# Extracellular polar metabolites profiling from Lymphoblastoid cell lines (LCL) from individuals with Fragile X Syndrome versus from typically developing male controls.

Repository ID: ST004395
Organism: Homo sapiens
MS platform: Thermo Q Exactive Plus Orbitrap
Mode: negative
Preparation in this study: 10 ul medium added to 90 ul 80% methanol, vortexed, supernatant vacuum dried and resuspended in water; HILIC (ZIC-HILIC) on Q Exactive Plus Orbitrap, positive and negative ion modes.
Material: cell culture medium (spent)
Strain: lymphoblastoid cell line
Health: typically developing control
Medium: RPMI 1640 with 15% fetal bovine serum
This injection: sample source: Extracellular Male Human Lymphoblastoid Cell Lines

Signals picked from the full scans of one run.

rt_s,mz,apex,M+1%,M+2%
381,293.115,5.3e4,8,-
381,186.041,5.3e4,-,-
381,253.121,5.1e4,-,-
381,294.111,5.0e4,-,-
381,239.068,4.9e4,-,-
381,259.095,4.9e4,-,-
382,153.029,1.9e5,-,-
382,202.119,1.1e5,-,-
382,213.078,1.0e5,-,-
382,185.046,8.8e4,-,-
382,89.026,7.8e4,-,-
382,149.054,6.6e4,-,-
382,217.108,5.5e4,-,-
384,144.045,6.7e4,-,-
387,146.081,3.1e5,-,-
387,325.042,1.2e5,-,-
387,236.004,1.2e5,3,-
388,173.007,1.9e5,-,-
388,214.021,1.4e5,-,-
388,213.000,7.9e4,-,-
388,248.957,5.7e4,-,-
389,117.074,4.5e5,-,-
389,94.003,1.6e5,-,-
389,117.020,1.5e5,-,-
389,120.019,1.5e5,-,-
389,155.035,1.2e5,-,-
389,251.951,1.0e5,11,-
389,147.030,9.0e4,-,-
389,193.072,7.8e4,-,-
389,118.003,7.4e4,-,-
389,136.998,6.4e4,-,-
389,94.040,5.6e4,-,-
389,115.014,5.5e4,-,-
389,192.077,5.5e4,-,-
389,187.073,4.9e4,-,-
389,79.029,4.6e4,-,-
391,100.984,9.8e4,-,-
391,116.065,5.8e4,-,-
392,239.871,8.4e4,-,-
392,152.995,6.2e4,-,-
